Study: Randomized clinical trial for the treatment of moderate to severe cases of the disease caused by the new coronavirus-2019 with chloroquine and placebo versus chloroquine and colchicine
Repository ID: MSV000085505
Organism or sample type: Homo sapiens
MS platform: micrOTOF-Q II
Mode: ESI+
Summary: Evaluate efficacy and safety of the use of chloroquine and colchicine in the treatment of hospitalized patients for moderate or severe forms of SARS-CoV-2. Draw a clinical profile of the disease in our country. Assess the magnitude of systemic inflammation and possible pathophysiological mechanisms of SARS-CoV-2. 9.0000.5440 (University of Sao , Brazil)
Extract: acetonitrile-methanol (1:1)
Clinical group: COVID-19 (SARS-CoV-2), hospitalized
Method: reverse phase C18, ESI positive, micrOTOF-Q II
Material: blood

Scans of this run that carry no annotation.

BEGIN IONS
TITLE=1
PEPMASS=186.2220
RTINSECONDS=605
88.873 23
100.952 22
113.956 55
114.967 43
116.957 91
130.156 100
END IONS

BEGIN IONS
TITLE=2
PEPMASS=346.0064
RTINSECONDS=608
99.087 41
112.091 35
113.979 15
115.969 12
127.973 15
259.024 12
269.962 14
270.105 18
278.056 22
287.070 17
291.342 9
302.019 100
303.034 13
309.204 5
318.090 11
318.741 4
323.724 8
323.861 14
324.192 10
327.210 8
331.131 15
344.070 14
END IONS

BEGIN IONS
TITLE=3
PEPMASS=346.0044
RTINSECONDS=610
91.053 33
106.062 34
111.088 24
134.091 24
139.155 9
158.009 27
159.997 14
258.024 19
272.076 25
276.036 25
299.087 15
301.748 17
302.018 100
304.157 17
305.893 23
315.903 13
320.255 16
327.207 25
328.207 16
340.698 31
344.064 32
END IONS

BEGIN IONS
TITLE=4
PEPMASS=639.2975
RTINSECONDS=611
101.021 12
122.098 12
273.158 13
285.122 30
286.130 25
289.134 14
301.157 100
302.158 21
306.917 12
309.133 12
315.332 12
322.008 12
328.168 15
350.992 12
352.142 20
385.159 13
413.151 16
429.156 97
430.166 12
431.189 89
432.166 25
456.057 12
516.220 35
517.239 31
620.331 18
621.296 46
622.313 13
637.330 15
END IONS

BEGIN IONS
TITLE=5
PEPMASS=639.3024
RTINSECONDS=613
124.070 12
256.121 4
273.165 11
275.136 5
279.135 4
283.147 8
284.144 4
301.147 33
303.155 4
328.147 10
329.143 15
330.149 7
340.170 4
353.138 7
411.187 5
413.162 7
419.068 4
429.159 51
430.167 25
431.172 39
432.189 9
498.185 4
509.947 5
516.228 23
517.232 6
622.301 5
637.284 6
639.297 100
END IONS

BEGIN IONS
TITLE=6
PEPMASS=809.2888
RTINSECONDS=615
284.091 44
293.172 43
299.135 42
301.168 46
317.090 43
318.131 42
330.120 54
427.133 57
430.186 44
439.293 45
475.173 89
485.160 47
489.111 38
504.283 40
545.217 42
545.757 38
573.064 45
603.137 42
623.232 52
656.230 39
656.443 38
674.070 64
674.894 46
696.235 42
704.040 39
759.325 43
775.287 39
809.291 100
END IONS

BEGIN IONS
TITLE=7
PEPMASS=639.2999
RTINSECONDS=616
124.073 8
283.132 5
285.122 11
301.151 67
302.162 6
315.155 9
317.149 8
326.120 5
327.127 6
328.128 8
329.146 10
353.143 6
367.141 7
393.149 6
429.162 35
430.185 7
431.182 30
452.473 5
460.157 8
482.203 6
498.250 8
500.250 7
516.228 43
517.222 7
621.313 11
622.318 7
637.285 11
639.303 100
END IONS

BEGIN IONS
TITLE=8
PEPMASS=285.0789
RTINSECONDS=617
57.899 33
89.999 20
91.055 18
105.021 38
117.052 35
118.056 100
119.060 17
124.998 51
127.007 24
143.057 76
144.092 51
151.043 51
154.036 35
198.149 12
199.037 46
257.212 9
266.852 34
277.881 30
END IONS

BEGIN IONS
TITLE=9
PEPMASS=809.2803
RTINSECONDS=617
271.091 23
287.100 24
299.143 38
348.118 19
352.134 21
367.324 29
378.177 21
425.230 16
432.234 19
439.995 18
443.224 16
461.217 26
475.178 51
478.201 16
480.194 32
483.183 16
534.954 16
563.079 28
564.214 20
577.035 17
578.056 18
585.008 17
668.417 17
698.025 16
707.967 19
731.199 16
745.223 27
809.287 100
END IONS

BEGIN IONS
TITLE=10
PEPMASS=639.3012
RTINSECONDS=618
273.153 12
283.130 12
289.143 10
299.131 13
301.157 49
302.150 8
315.156 30
316.168 12
317.162 10
328.130 10
341.214 8
355.164 11
375.212 11
429.167 58
430.164 15
430.294 8
431.176 22
496.262 8
501.195 8
507.411 8
516.241 23
517.220 8
575.290 8
621.316 38
622.328 13
623.354 10
637.300 10
639.307 100
END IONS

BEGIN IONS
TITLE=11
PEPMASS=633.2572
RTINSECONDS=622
171.195 7
269.161 7
270.095 7
271.139 13
282.121 9
285.131 15
299.132 100
300.135 27
301.108 7
314.148 10
317.111 19
327.126 14
328.159 7
349.278 7
367.298 8
385.300 11
399.135 7
403.313 19
427.140 58
429.166 8
430.179 11
436.347 7
462.174 7
562.331 13
611.877 7
615.222 9
630.286 8
633.255 22
END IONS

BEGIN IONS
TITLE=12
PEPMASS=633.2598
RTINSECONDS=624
251.146 6
272.135 7
279.148 8
280.120 7
283.111 10
299.136 100
300.131 14
301.146 17
303.134 7
317.107 6
322.859 6
327.122 8
351.133 7
367.279 10
371.883 7
397.157 7
399.145 12
403.320 10
427.142 38
427.281 11
428.161 10
429.153 19
515.881 9
517.980 7
519.902 7
561.349 8
576.329 8
615.239 8
END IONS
